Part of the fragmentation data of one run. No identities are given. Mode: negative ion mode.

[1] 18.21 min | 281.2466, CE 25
high, > 33 %: m/z 281.2461
low, ≤ 8 %: m/z 126.9030

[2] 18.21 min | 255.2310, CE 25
high, > 33 %: m/z 255.2306
mid, 8–33 %: m/z 126.9031
low, ≤ 8 %: m/z 134.0996; 149.1900; 186.9268; 186.9992; 193.1582; 237.1472

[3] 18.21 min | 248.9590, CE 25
high, > 33 %: m/z 112.9838
low, ≤ 8 %: m/z 99.9238; 115.9194; 126.9033; 136.9081; 154.9719; 158.9369; 181.0477; 202.9273; 205.0845

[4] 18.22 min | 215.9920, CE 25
high, > 33 %: m/z 215.9915
low, ≤ 8 %: m/z 125.8715; 144.0072; 157.8612

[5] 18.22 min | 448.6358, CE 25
high, > 33 %: m/z 126.9031
low, ≤ 8 %: m/z 168.0330; 226.0381

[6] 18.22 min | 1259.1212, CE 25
high, > 33 %: m/z 1259.1272
mid, 8–33 %: m/z 229.2850
low, ≤ 8 %: m/z 77.0928; 357.3188; 540.0912; 908.9767; 944.2432

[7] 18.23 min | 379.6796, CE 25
high, > 33 %: m/z 252.7759
low, ≤ 8 %: m/z 77.0138; 126.9034

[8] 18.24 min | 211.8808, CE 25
high, > 33 %: m/z 126.9031
mid, 8–33 %: m/z 211.8806

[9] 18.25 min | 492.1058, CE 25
high, > 33 %: m/z 456.1289; 492.1087
mid, 8–33 %: m/z 220.8523
low, ≤ 8 %: m/z 75.0445; 258.9038; 264.9861; 318.2539; 481.5374

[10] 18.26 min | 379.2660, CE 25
high, > 33 %: m/z 174.9539
mid, 8–33 %: m/z 136.1776; 279.0110; 337.9009

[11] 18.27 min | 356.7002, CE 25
high, > 33 %: m/z 126.9032; 356.7000
low, ≤ 8 %: m/z 92.0582; 106.8661; 127.0029; 227.2844; 307.9865; 310.9030

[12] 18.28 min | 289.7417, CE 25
high, > 33 %: m/z 162.8372
low, ≤ 8 %: m/z 104.9569; 104.9651; 177.9106; 181.8946; 197.1701; 215.1269; 241.8576

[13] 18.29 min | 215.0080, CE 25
high, > 33 %: m/z 215.0078
low, ≤ 8 %: m/z 214.9593; 214.9689; 215.0467; 215.0572

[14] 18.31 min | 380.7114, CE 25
high, > 33 %: m/z 126.9031; 380.7114

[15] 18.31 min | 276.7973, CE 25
high, > 33 %: m/z 126.9031; 276.7971
low, ≤ 8 %: m/z 209.0783

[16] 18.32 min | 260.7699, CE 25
high, > 33 %: m/z 126.9031; 260.7701
mid, 8–33 %: m/z 125.0958; 187.0955

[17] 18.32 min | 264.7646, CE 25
high, > 33 %: m/z 96.9582; 126.9030; 264.7646

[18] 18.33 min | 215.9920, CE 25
high, > 33 %: m/z 215.9918
low, ≤ 8 %: m/z 125.8714; 144.0074; 157.8612

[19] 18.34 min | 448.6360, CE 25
high, > 33 %: m/z 126.9031
mid, 8–33 %: m/z 229.9552
low, ≤ 8 %: m/z 98.8844; 221.8374; 327.1994

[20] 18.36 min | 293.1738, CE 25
high, > 33 %: m/z 221.1526; 236.1035; 293.1757
mid, 8–33 %: m/z 126.9036; 220.1452
low, ≤ 8 %: m/z 100.9627; 193.1575; 236.0817; 249.1848

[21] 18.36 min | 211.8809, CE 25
high, > 33 %: m/z 126.9032
mid, 8–33 %: m/z 211.8808

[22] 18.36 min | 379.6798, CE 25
high, > 33 %: m/z 252.7758
mid, 8–33 %: m/z 126.9029
low, ≤ 8 %: m/z 144.8700

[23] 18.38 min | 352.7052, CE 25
high, > 33 %: m/z 126.9031; 352.7049
low, ≤ 8 %: m/z 102.9468; 146.9368; 218.8669

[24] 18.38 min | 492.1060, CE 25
high, > 33 %: m/z 456.1292; 492.1048
mid, 8–33 %: m/z 220.8502
low, ≤ 8 %: m/z 78.9578; 167.0869; 332.1096

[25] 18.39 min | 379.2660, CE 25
high, > 33 %: m/z 174.9536
mid, 8–33 %: m/z 102.7190; 153.9312; 159.6016; 162.3340; 230.5554; 232.6620; 252.7754

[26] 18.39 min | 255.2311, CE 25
high, > 33 %: m/z 126.9033; 255.2305
low, ≤ 8 %: m/z 110.9247; 182.0300; 186.9268; 211.1315; 211.1671

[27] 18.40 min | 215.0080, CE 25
high, > 33 %: m/z 215.0078
low, ≤ 8 %: m/z 214.9583; 214.9693; 215.0469; 215.0567

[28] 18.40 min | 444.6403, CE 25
high, > 33 %: m/z 126.9031; 444.6400
low, ≤ 8 %: m/z 111.1573

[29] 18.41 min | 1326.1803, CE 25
high, > 33 %: m/z 1326.1831
mid, 8–33 %: m/z 120.1562; 172.9254; 331.8888; 412.4901; 1276.1223

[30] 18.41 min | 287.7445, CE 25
high, > 33 %: m/z 160.8402
low, ≤ 8 %: m/z 287.7435

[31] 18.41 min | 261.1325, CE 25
high, > 33 %: m/z 126.9031; 187.0956
mid, 8–33 %: m/z 125.0954; 261.1329
low, ≤ 8 %: m/z 117.8995; 203.9939; 222.8401; 227.2468

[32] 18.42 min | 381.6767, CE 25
high, > 33 %: m/z 254.7729
mid, 8–33 %: m/z 126.9034
low, ≤ 8 %: m/z 144.8768; 185.8863; 245.9812; 254.7426; 381.6770

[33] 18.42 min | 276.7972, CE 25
high, > 33 %: m/z 126.9031; 276.7971

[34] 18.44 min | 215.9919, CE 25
high, > 33 %: m/z 215.9916
low, ≤ 8 %: m/z 125.8714; 144.0070; 157.8613

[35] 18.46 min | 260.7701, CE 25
high, > 33 %: m/z 126.9031; 260.7698
mid, 8–33 %: m/z 125.0952; 187.0954
low, ≤ 8 %: m/z 86.9797; 89.8874; 144.8827; 156.1816

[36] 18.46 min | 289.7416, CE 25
high, > 33 %: m/z 162.8372
low, ≤ 8 %: m/z 177.9114; 181.8954; 221.9007; 243.9246; 289.7417

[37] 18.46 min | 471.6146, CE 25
high, > 33 %: m/z 97.0641; 344.7112
mid, 8–33 %: m/z 113.0223; 159.0642; 215.0895; 233.1011; 255.2313
low, ≤ 8 %: m/z 83.0483; 100.9575; 103.8936; 191.9326; 266.1487; 292.7871; 321.6512; 446.3744

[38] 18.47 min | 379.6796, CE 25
high, > 33 %: m/z 252.7757
low, ≤ 8 %: m/z 126.9031; 379.6805

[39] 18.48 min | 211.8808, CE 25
high, > 33 %: m/z 126.9031
mid, 8–33 %: m/z 211.8806

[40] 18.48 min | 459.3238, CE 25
high, > 33 %: m/z 459.3235
low, ≤ 8 %: m/z 231.2525; 265.1447; 323.1072

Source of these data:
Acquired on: Thermo Q Exactive Plus Orbitrap
Method: negative mode, reversed phase C18
Run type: pooled QC
Sample: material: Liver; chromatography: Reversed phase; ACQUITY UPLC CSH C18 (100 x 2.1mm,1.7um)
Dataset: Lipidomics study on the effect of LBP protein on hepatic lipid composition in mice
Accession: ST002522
